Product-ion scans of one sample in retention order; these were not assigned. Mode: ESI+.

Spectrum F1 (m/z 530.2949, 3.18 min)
229.1395  100; 155.0611  51; 127.0636  35; 230.1427  14; 70.0359  14
120.0570  10; 284.1276  8; 217.1173  6; 183.1311  6; 302.1389  4
156.0631  4; 129.0800  4; 128.0668  3; 245.1137  3; 274.1425  3
86.0698  3; 376.2158  3; 136.0539  3

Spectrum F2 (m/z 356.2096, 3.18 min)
86.0690  100; 197.1105  72; 84.0170  33; 132.0796  23; 129.0429  10
141.0447  9; 198.1128  8; 120.0566  7; 87.0726  7; 70.0361  7
98.0706  5; 155.0622  5; 129.0813  5; 110.0470  5; 113.0462  4
112.0892  4; 84.0528  4; 211.1649  3; 136.0533  3; 155.0985  3
245.1684  3; 183.1331  3

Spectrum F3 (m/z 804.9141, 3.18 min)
263.1261  100; 804.9126  55; 389.1783  18; 264.1296  17; 129.0796  12
166.0666  11; 226.1397  9; 633.3135  9; 240.1204  9; 169.1149  7
70.0357  7; 374.1626  7; 120.0567  7; 588.3021  7; 209.0758  7
326.1611  7; 351.1947  7; 714.3823  6; 244.1161  6; 674.3455  6
371.1685  6; 478.2613  6

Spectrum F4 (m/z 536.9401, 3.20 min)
263.1261  100; 215.1228  61; 211.1281  48; 229.1400  40; 169.1144  29
70.0361  28; 129.0795  27; 183.1309  27; 226.1399  24; 264.1296  17
197.1115  16; 136.0536  16; 84.0534  16; 389.1784  15; 120.0572  15
217.1177  14; 240.1199  13; 326.1615  12; 245.1145  11; 166.0665  10
371.1670  8; 324.2183  8

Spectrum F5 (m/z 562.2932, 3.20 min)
263.1263  100; 120.0573  21; 264.1290  18; 226.1399  17; 536.2845  16
70.0359  16; 326.1616  12; 166.0670  12; 217.1178  12; 169.1140  9
129.0798  9; 373.2168  8; 209.0763  7; 245.1139  7; 197.1121  7
389.2109  7; 318.1709  6; 181.0789  6; 136.0536  6; 537.2872  6
489.2312  4; 261.1462  4

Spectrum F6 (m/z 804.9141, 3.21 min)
263.1261  100; 804.9130  63; 351.1938  19; 264.1290  17; 389.1794  17
802.9449  16; 129.0796  14; 478.2613  13; 166.0674  12; 379.1898  12
244.1153  11; 120.0573  10; 226.1406  10; 341.1728  10; 70.0358  9
229.1040  9; 209.0757  9; 326.1607  8; 183.1313  8; 240.1193  8
633.3134  7; 84.0533  7

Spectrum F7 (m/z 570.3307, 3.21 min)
247.0971  100; 211.1279  55; 183.1311  50; 70.0360  18; 248.0999  16
86.0693  15; 324.2184  12; 169.1142  12; 120.0569  11; 136.0535  11
229.1396  10; 129.0794  10; 212.1304  9; 155.0606  9; 570.3303  8
263.1256  8; 360.1847  7; 197.1105  7; 217.1178  7; 184.1349  6
244.1157  6; 110.0466  6

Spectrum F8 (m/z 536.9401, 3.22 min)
263.1261  100; 129.0796  32; 169.1143  31; 70.0358  30; 226.1398  24
229.1396  23; 136.0536  21; 211.1281  21; 197.1117  20; 84.0535  20
215.1227  20; 120.0573  19; 264.1292  19; 389.1783  17; 217.1179  16
240.1203  14; 326.1613  14; 245.1150  12; 183.1313  12; 166.0666  11
181.0788  9; 371.1664  8

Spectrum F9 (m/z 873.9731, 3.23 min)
873.9715  100; 351.1944  49; 478.2621  38; 379.1905  34; 450.2662  16
266.1010  12; 479.2659  11; 352.1972  10; 591.3496  8; 380.1928  7
644.3854  6; 183.1315  6; 451.2686  5; 289.1512  5; 521.7726  4
865.4592  4; 865.9630  4; 578.7965  4; 417.2510  3; 635.3392  3
759.4128  3; 522.2739  3

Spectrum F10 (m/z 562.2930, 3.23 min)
263.1261  100; 120.0572  24; 70.0361  21; 264.1297  19; 226.1400  18
536.2854  16; 166.0667  13; 217.1181  12; 129.0795  12; 169.1145  12
326.1617  11; 245.1131  10; 136.0539  9; 197.1117  8; 389.2102  8
181.0788  7; 244.1173  7; 209.0764  6; 373.2163  6; 341.1741  6
86.0692  5; 229.1395  5

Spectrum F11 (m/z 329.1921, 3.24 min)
199.1269  100; 171.1301  95; 120.0572  47; 263.1270  41; 70.0360  33
197.1115  27; 169.1137  23; 72.0519  22; 298.2010  15; 200.1302  12
280.1896  11; 296.1857  10; 172.1325  8; 166.0681  7; 264.1298  7
181.1150  6; 324.1841  6; 167.0980  6; 98.0342  5; 195.0954  4
252.1923  4; 126.0311  3

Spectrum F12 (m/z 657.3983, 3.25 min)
360.1837  100; 263.1263  57; 361.1869  25; 199.1272  15; 171.1302  10
264.1295  9; 197.1113  5; 169.1144  4; 459.2554  4; 195.0955  4
70.0358  4; 126.0322  3; 362.1893  3; 296.1859  2; 298.2012  2

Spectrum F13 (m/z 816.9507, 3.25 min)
816.9492  100; 351.1945  82; 379.1906  52; 478.2617  52; 450.2668  24
266.1013  22; 352.1977  17; 479.2654  17; 380.1931  12; 183.1313  11
591.3488  10; 530.3405  10; 451.2701  8; 175.0999  7; 464.7499  5
326.1980  5; 360.1840  5; 263.1259  4; 627.8527  4; 303.2035  4
592.3542  4; 521.7724  4

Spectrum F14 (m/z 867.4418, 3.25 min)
426.1718  100; 525.2433  59; 230.0984  36; 427.1750  25; 526.2461  20
497.2469  15; 638.3282  14; 298.1081  11; 343.1895  10; 297.1082  9
639.3325  6; 101.0453  5; 231.1017  5; 498.2490  4; 211.1278  4
428.1772  4; 183.1313  4; 398.1765  4; 315.1353  3; 263.1263  3
351.1938  3; 527.2488  3

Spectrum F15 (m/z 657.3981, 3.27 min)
360.1837  100; 263.1265  56; 361.1870  25; 199.1271  15; 264.1299  10
171.1302  9; 197.1114  6; 169.1145  4; 459.2551  4; 70.0359  4
195.0957  4; 126.0320  4; 362.1887  3; 226.1404  2; 116.0469  2
227.0876  2; 296.1860  2; 298.2016  2

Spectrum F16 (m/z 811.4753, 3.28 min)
360.1837  100; 361.1869  25; 353.2098  22; 263.1265  21; 452.2818  19
424.2863  14; 325.2140  13; 254.1366  13; 811.4738  7; 155.0612  6
453.2845  6; 226.1402  5; 197.1113  5; 169.1144  5; 459.2555  5
354.2123  4; 351.1941  4; 425.2890  4; 264.1294  4; 308.1868  4
407.2596  3; 549.3376  3

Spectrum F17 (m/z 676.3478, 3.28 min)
263.1262  100; 264.1295  16; 375.1953  16; 460.2870  16; 376.1623  15
189.0695  14; 226.1400  13; 120.0571  12; 488.2833  11; 676.3428  11
166.0669  10; 217.1180  10; 70.0360  9; 326.1619  7; 181.0786  6
245.1149  6; 209.0756  6; 104.0278  6; 273.1473  6; 229.0854  6
201.0891  6; 347.1992  5

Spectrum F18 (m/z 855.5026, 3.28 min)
360.1838  100; 496.3098  36; 397.2383  35; 361.1870  23; 855.5018  18
298.1656  17; 263.1265  17; 497.3126  10; 398.2415  8; 468.3143  7
296.1860  7; 197.1116  6; 478.2985  6; 369.2423  6; 459.2559  5
395.2586  4; 199.0909  3; 593.3650  3; 169.1145  3; 362.1894  3
299.1684  3; 264.1300  3

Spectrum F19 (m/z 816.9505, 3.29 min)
361.1866  100; 360.1836  87; 362.1888  59; 263.1261  41; 351.1934  29
523.2521  26; 813.4798  26; 816.9502  24; 478.2638  22; 379.1902  22
453.2847  22; 264.1292  19; 354.2139  18; 353.2091  16; 454.2873  16
254.1362  13; 425.2870  13; 452.2821  12; 450.2665  11; 424.2839  10
426.2913  10; 814.4772  10

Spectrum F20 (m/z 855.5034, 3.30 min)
360.1838  100; 397.2383  37; 496.3096  35; 361.1868  22; 298.1657  20
263.1265  19; 855.5016  17; 497.3128  10; 398.2414  8; 296.1860  8
468.3142  7; 197.1115  7; 369.2424  7; 478.2990  6; 459.2558  5
395.2584  4; 199.0909  4; 169.1145  4; 299.1688  3; 264.1297  3
593.3651  3; 379.2272  3

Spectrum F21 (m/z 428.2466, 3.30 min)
298.1652  100; 397.2380  96; 263.1262  80; 197.1114  51; 296.1859  46
199.0908  46; 70.0359  39; 169.1143  30; 360.1832  27; 171.0938  26
280.1541  24; 398.2413  24; 369.2422  24; 299.1683  19; 395.2587  17
264.1289  13; 379.2267  11; 72.0520  10; 297.1882  8; 199.1268  8
171.1308  7; 279.1581  7

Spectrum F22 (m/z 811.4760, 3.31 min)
360.1836  100; 361.1866  23; 263.1261  23; 353.2098  22; 452.2812  18
254.1367  15; 325.2139  14; 424.2861  13; 155.0609  6; 811.4752  6
169.1146  5; 226.1398  5; 453.2841  5; 197.1113  5; 354.2131  5
459.2551  4; 308.1868  4; 425.2885  4; 264.1302  3; 351.1941  3
407.2592  3; 362.1890  3

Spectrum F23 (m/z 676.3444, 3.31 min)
263.1263  100; 460.2872  35; 189.0692  33; 488.2824  30; 375.1950  26
264.1292  18; 376.1619  16; 226.1399  14; 120.0571  14; 347.1989  13
273.1473  12; 166.0667  11; 461.2905  11; 676.3474  10; 70.0358  10
217.1179  10; 489.2844  10; 104.0276  8; 318.1714  8; 386.2374  8
376.1963  7; 205.0807  7

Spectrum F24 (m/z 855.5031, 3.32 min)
360.1837  100; 397.2382  37; 496.3097  33; 361.1868  23; 298.1655  21
263.1263  21; 855.5017  14; 497.3125  10; 398.2413  9; 296.1860  8
197.1117  7; 468.3139  7; 369.2423  7; 478.2990  6; 459.2556  5
395.2585  4; 199.0908  4; 169.1144  4; 299.1682  3; 264.1297  3
362.1895  3; 280.1541  3

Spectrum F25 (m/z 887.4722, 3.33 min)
887.4713  100; 480.2781  51; 365.2106  44; 337.2146  34; 481.2811  13
772.4056  13; 627.3507  10; 366.2135  9; 261.1105  9; 183.1311  8
233.1145  7; 252.1210  6; 773.4094  6; 338.2179  6; 744.4104  6
211.1282  6; 155.0615  5; 408.1855  5; 512.2841  5; 562.2653  4
505.2412  4; 245.1147  4

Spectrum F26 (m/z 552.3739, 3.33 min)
229.1398  100; 211.1281  49; 183.1311  36; 230.1430  14; 324.2185  10
552.3737  9; 70.0360  8; 212.1311  7; 342.2299  5; 86.0692  5
184.1343  5; 306.2073  4; 439.2860  4; 325.2215  2; 126.0322  2
421.2747  2

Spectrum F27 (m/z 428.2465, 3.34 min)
298.1650  100; 397.2379  81; 263.1261  75; 197.1113  51; 199.0908  50
296.1858  42; 70.0358  41; 169.1140  34; 360.1836  28; 171.0939  25
398.2402  22; 369.2411  22; 280.1546  20; 299.1678  16; 395.2585  15
264.1300  12; 72.0517  10; 379.2272  9; 199.1268  9; 297.1872  9
198.1142  8; 171.1300  7

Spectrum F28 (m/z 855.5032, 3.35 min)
360.1839  100; 397.2386  35; 496.3098  33; 361.1871  22; 298.1657  19
263.1267  18; 855.5023  13; 497.3134  9; 398.2410  8; 296.1860  8
468.3146  7; 197.1115  7; 369.2428  7; 478.2985  6; 459.2559  5
199.0912  4; 395.2589  4; 169.1143  3; 299.1685  3; 362.1891  3
264.1295  3; 593.3663  3

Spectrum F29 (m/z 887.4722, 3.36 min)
887.4706  100; 480.2782  56; 365.2109  49; 337.2148  37; 481.2812  16
627.3502  14; 772.4054  13; 383.2222  13; 366.2137  10; 261.1107  10
183.1315  9; 233.1141  8; 252.1213  7; 211.1281  7; 338.2180  6
155.0614  6; 773.4103  6; 744.4125  6; 408.1865  5; 562.2651  5
229.1398  5; 245.1150  5

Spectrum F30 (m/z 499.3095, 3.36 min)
327.6796  100; 86.0691  89; 231.1553  81; 313.6822  72; 265.1533  67
328.1816  48; 183.1310  44; 239.1360  41; 70.0360  37; 314.1848  35
256.1633  24; 211.1284  20; 240.1420  18; 118.0627  18; 313.1881  18
155.0611  17; 279.1506  15; 370.2261  14; 296.1616  13; 232.1588  13
384.2251  11; 328.6824  9

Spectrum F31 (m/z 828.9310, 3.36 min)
341.1732  100; 244.1154  26; 673.3391  24; 434.1984  21; 342.1761  20
226.1037  17; 526.2670  12; 644.3401  11; 645.3444  10; 674.3419  10
531.2540  9; 323.1621  7; 406.2023  7; 436.2496  7; 395.2225  7
616.3454  6; 488.2467  6; 435.2010  5; 115.0624  5; 209.0760  5
245.1166  5; 198.1072  4

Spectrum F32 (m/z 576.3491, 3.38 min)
404.7204  100; 405.2219  56; 231.1557  52; 390.7230  44; 86.0693  33
461.2655  32; 183.1313  32; 447.2660  28; 574.3563  26; 391.2245  24
211.1284  21; 447.7678  18; 461.7655  18; 342.1948  18; 405.7227  15
155.0612  15; 356.1919  13; 70.0360  13; 410.2450  13; 331.1836  10
517.8079  9; 518.3086  9

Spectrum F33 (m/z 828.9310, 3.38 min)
341.1731  100; 244.1153  25; 673.3388  24; 434.1980  21; 342.1756  20
226.1038  17; 526.2661  12; 644.3398  11; 645.3433  10; 674.3422  10
531.2531  8; 406.2025  7; 323.1613  7; 395.2223  7; 436.2498  7
616.3450  6; 488.2466  5; 435.2007  5; 115.0625  5; 245.1166  5
209.0759  4; 675.3400  4

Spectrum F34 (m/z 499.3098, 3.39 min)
327.6804  100; 86.0695  92; 313.6827  78; 231.1555  77; 265.1534  69
183.1311  49; 239.1357  46; 70.0360  44; 328.1820  42; 314.1838  36
240.1432  27; 256.1631  26; 211.1279  24; 120.0569  23; 279.1509  17
313.1889  17; 118.0621  16; 296.1607  16; 155.0614  15; 370.2257  11
127.0639  11; 185.1461  10

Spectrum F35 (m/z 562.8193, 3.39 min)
245.1000  100; 199.1275  41; 171.1302  33; 342.1722  23; 455.2608  23
246.1032  14; 120.0575  11; 472.2885  10; 70.0360  10; 427.2654  9
217.1176  8; 555.3293  7; 456.2643  7; 358.2043  6; 486.2668  6
195.0959  5; 227.0879  5; 200.1297  5; 343.1767  5; 209.0759  5
355.1526  5; 86.0693  5

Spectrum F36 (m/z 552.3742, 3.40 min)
229.1398  100; 211.1280  50; 183.1312  42; 230.1429  15; 70.0358  13
324.2183  9; 86.0692  7; 212.1313  7; 552.3738  6; 184.1347  5
342.2302  4; 306.2073  4; 126.0321  3; 439.2862  3

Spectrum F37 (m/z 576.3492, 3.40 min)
404.7202  100; 405.2219  52; 231.1555  49; 390.7227  43; 86.0692  37
183.1315  31; 461.2649  27; 447.2665  27; 391.2245  26; 211.1280  24
342.1942  18; 447.7683  18; 155.0612  17; 461.7651  16; 405.7231  15
70.0360  15; 356.1923  13; 410.2450  13; 331.1840  11; 342.6960  9
574.3564  8; 517.8090  8

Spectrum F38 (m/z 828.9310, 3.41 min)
341.1732  100; 673.3391  24; 244.1153  24; 434.1980  21; 342.1759  20
226.1038  16; 526.2671  12; 644.3405  10; 645.3442  10; 674.3420  10
531.2537  8; 436.2511  7; 323.1619  7; 395.2220  7; 406.2026  7
616.3452  7; 488.2470  6; 115.0626  5; 435.2023  5; 245.1170  5
209.0759  4; 527.2704  4

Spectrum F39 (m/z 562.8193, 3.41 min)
245.1000  100; 199.1273  38; 171.1298  30; 342.1728  20; 455.2615  19
120.0571  17; 263.1262  14; 70.0362  14; 246.1037  11; 217.1184  9
427.2639  9; 472.2884  8; 358.2045  7; 86.0694  7; 209.0773  6
298.2022  6; 486.2672  6; 200.1296  6; 456.2629  6; 555.3296  6
181.0789  6; 195.0957  5

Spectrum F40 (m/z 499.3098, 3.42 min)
171.1300  100; 342.1724  99; 199.1272  85; 116.0468  84; 455.2604  62
120.0575  53; 245.1147  44; 227.0876  42; 427.2650  37; 217.1178  37
86.0692  30; 226.1035  28; 70.0361  26; 195.0957  24; 472.2875  23
314.1777  20; 358.2041  19; 343.1756  18; 456.2624  18; 197.1112  17
101.0453  16; 169.1142  15

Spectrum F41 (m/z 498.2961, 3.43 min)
171.1301  100; 199.1273  88; 342.1726  86; 116.0466  79; 455.2607  55
120.0574  45; 245.1146  40; 227.0879  38; 217.1178  30; 427.2650  30
226.1036  28; 343.1754  23; 195.0958  22; 86.0693  22; 358.2044  19
456.2640  19; 472.2877  18; 101.0453  16; 197.1114  16; 70.0359  15
314.1766  14; 72.0520  12

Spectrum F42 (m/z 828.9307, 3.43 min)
341.1732  100; 244.1155  25; 673.3392  24; 434.1984  21; 342.1758  20
226.1037  16; 526.2665  11; 645.3441  11; 644.3407  11; 674.3422  10
531.2543  8; 323.1617  7; 395.2229  7; 406.2021  6; 436.2500  6
616.3453  6; 488.2469  6; 435.2010  5; 245.1175  5; 115.0624  5
209.0757  4; 527.2700  4

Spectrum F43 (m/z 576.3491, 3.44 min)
404.7195  100; 405.2220  55; 231.1561  54; 86.0691  53; 390.7227  52
183.1307  41; 70.0356  31; 211.1284  31; 447.2658  30; 391.2239  28
461.2652  25; 229.1395  24; 342.1938  23; 155.0616  22; 447.7682  20
461.7643  17; 356.1915  17; 410.2436  16; 263.1251  16; 120.0570  14
360.1830  12; 115.0626  12

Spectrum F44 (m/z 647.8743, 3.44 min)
360.1837  100; 263.1263  61; 361.1866  26; 541.2951  14; 211.1283  11
264.1300  10; 183.1316  9; 523.2841  8; 440.2454  7; 197.1113  6
70.0357  6; 296.1860  5; 312.1810  5; 230.0986  5; 362.1904  4
542.2996  4; 155.0614  4; 169.1143  4; 229.1401  4; 524.2841  4
195.0952  3; 294.1704  3

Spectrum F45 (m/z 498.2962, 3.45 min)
171.1302  100; 342.1724  97; 116.0468  94; 199.1271  90; 455.2606  57
120.0573  56; 245.1147  44; 227.0880  39; 217.1181  35; 427.2654  34
86.0691  26; 226.1038  25; 195.0955  24; 343.1751  23; 70.0361  22
197.1115  21; 472.2874  20; 358.2046  20; 72.0516  18; 101.0454  18
456.2643  17; 84.0170  17

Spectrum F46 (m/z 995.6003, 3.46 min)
698.3895  100; 699.3915  42; 995.5996  27; 583.3235  27; 880.5335  22
455.2609  15; 752.4731  15; 342.1728  12; 881.5362  12; 601.3347  11
700.3934  11; 584.3250  9; 797.4591  8; 682.3917  7; 753.4761  7
199.1272  6; 555.3292  5; 456.2649  4; 554.3317  4; 602.3355  4
296.1863  4; 427.2657  4

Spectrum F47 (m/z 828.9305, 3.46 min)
341.1732  100; 244.1155  26; 673.3394  24; 434.1983  21; 342.1762  19
226.1037  18; 526.2674  12; 644.3405  10; 645.3429  10; 674.3417  10
531.2548  9; 406.2021  7; 395.2218  7; 323.1617  6; 436.2494  6
616.3440  6; 488.2464  5; 115.0626  5; 245.1171  5; 435.2008  5
209.0758  5; 527.2705  4

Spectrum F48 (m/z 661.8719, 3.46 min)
245.0995  100; 583.3229  19; 496.3091  18; 397.2383  18; 360.1841  13
246.1024  13; 298.1654  11; 455.2629  10; 263.1266  9; 70.0359  8
342.1725  8; 584.3245  8; 86.0691  7; 120.0570  6; 229.1398  6
183.1319  6; 497.3109  5; 197.1113  5; 296.1866  5; 361.1859  5
199.0901  4; 148.0388  4

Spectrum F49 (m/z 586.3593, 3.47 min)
263.1261  100; 211.1281  47; 183.1311  37; 264.1292  18; 70.0358  11
324.2184  10; 586.3580  9; 212.1312  7; 86.0692  7; 376.2158  5
184.1344  5; 306.2064  4; 217.1181  3; 245.1154  3; 473.2726  3
120.0573  2; 126.0319  2; 325.2209  2; 421.2746  2

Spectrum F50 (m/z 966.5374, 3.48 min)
360.1839  100; 361.1871  22; 508.2742  20; 409.2026  16; 263.1267  15
607.3448  9; 509.2769  6; 381.2064  5; 480.2781  5; 459.2562  3
410.2057  3; 608.3479  3; 362.1897  3; 169.1147  3; 310.1297  2
264.1296  2

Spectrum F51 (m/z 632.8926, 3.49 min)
461.2645  100; 231.1560  67; 461.7661  60; 517.8080  49; 183.1315  42
86.0692  40; 211.1282  36; 518.3104  35; 503.8108  28; 447.2668  27
404.7208  27; 412.7369  23; 376.2090  21; 504.3123  21; 398.7393  19
462.2685  19; 447.7684  18; 574.3527  17; 441.3028  17; 70.0361  17
405.2225  13; 574.8530  12

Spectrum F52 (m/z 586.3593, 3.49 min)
263.1262  100; 211.1282  50; 183.1311  39; 264.1292  19; 70.0361  15
586.3591  9; 86.0690  9; 324.2183  8; 212.1311  7; 376.2167  5
120.0575  5; 184.1349  5; 217.1175  4; 306.2076  4; 473.2699  4
245.1136  3; 126.0320  3; 169.1156  3; 155.0606  3; 325.2212  2
229.1406  2; 110.0464  2

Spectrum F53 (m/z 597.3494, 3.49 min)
496.3100  100; 397.2379  76; 116.0468  74; 227.0874  52; 298.1655  49
342.1732  49; 226.1038  47; 455.2606  38; 86.0693  33; 583.3236  31
497.3123  30; 297.1757  30; 593.3654  28; 242.1360  26; 296.1854  22
345.7041  20; 197.1121  20; 101.0457  19; 398.2411  19; 70.0361  18
199.0907  18; 120.0574  17

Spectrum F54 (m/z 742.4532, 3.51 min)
211.1283  100; 441.3027  94; 183.1314  77; 155.0614  48; 324.2192  45
742.4531  42; 625.3716  35; 512.2847  33; 231.1559  33; 399.1966  30
484.2893  29; 442.3060  28; 284.1283  27; 302.1397  25; 597.3763  20
127.0639  19; 371.2021  17; 626.3739  16; 245.1148  14; 212.1315  13
370.2056  12; 217.1183  11

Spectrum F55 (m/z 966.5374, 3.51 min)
360.1841  100; 361.1871  23; 508.2743  21; 409.2027  16; 263.1266  15
607.3452  8; 509.2773  6; 381.2065  5; 480.2786  5; 459.2559  3
410.2054  3; 608.3481  3; 362.1896  3; 169.1144  3; 264.1298  2
310.1302  2

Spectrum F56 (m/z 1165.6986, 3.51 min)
360.1839  100; 361.1871  21; 607.3447  11; 508.2742  9; 459.2557  4
608.3481  3; 263.1269  3; 362.1901  3; 409.2026  3; 509.2773  2
966.5362  2

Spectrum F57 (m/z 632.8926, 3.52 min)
461.2645  100; 231.1557  84; 461.7661  63; 86.0694  50; 517.8083  47
183.1313  44; 211.1278  40; 447.2669  33; 518.3093  32; 404.7209  31
503.8102  27; 504.3116  23; 412.7370  22; 398.7396  21; 447.7685  21
70.0359  20; 462.2667  20; 376.2090  20; 441.3024  18; 413.2372  16
574.8516  15; 405.2213  15

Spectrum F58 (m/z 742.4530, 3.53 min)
211.1283  100; 441.3025  91; 183.1313  79; 155.0612  49; 324.2189  45
742.4525  39; 231.1556  33; 625.3710  33; 512.2842  31; 399.1963  28
484.2885  28; 442.3052  27; 284.1279  25; 302.1395  24; 127.0637  19
597.3755  19; 371.2016  16; 626.3741  15; 245.1148  14; 212.1314  14
217.1179  12; 370.2054  12

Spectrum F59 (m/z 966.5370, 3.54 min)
360.1839  100; 361.1869  22; 508.2740  20; 263.1263  16; 409.2024  16
607.3441  8; 509.2775  6; 381.2064  5; 480.2789  5; 410.2051  3
459.2558  3; 362.1899  3; 608.3478  3; 169.1146  3; 264.1297  3
310.1304  2

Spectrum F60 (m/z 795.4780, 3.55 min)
795.4769  100; 231.1556  50; 441.3021  38; 280.1537  33; 211.1281  27
393.2428  26; 326.1615  24; 680.3938  23; 439.2503  23; 86.0692  21
183.1310  21; 680.8950  20; 736.9369  20; 421.2393  18; 478.2621  18
737.4384  17; 308.1501  17; 566.3179  17; 199.0909  16; 324.2188  15
227.0876  15; 209.0761  15

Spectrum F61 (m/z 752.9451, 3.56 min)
360.1835  100; 263.1262  31; 361.1868  24; 264.1294  6; 751.4372  5
638.3510  4; 362.1897  3; 459.2551  3; 211.1282  3; 195.0956  2
308.1867  2; 183.1310  2

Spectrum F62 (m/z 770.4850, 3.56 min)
473.2718  100; 474.2744  31; 376.2163  14; 199.1272  9; 245.1146  7
360.1839  6; 279.1588  5; 572.3427  5; 475.2784  5; 217.1180  5
171.1300  4; 342.1722  4; 197.1116  3; 377.2189  3; 120.0572  3
770.4831  3; 169.1142  3; 263.1266  3; 195.0955  3; 296.1859  3
126.0323  2; 573.3448  2

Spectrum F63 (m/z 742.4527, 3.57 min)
211.1285  100; 441.3014  88; 183.1313  83; 189.0693  81; 155.0612  54
324.2187  48; 742.4504  36; 231.1555  33; 512.2836  30; 484.2877  28
625.3705  27; 284.1269  25; 399.1967  24; 442.3060  24; 302.1402  22
127.0640  21; 169.1144  20; 597.3748  19; 120.0572  18; 229.1397  17
245.1140  17; 86.0692  16

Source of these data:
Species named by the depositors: Skin microbe isolates
Acquired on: impact HD
Run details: extract: SPE HLB, 100% MeOH elution; medium: TSB; material: culture extract of skin isolate; setting: human skin isolate
Title: Human Skin Microbiome Isolates
Keywords: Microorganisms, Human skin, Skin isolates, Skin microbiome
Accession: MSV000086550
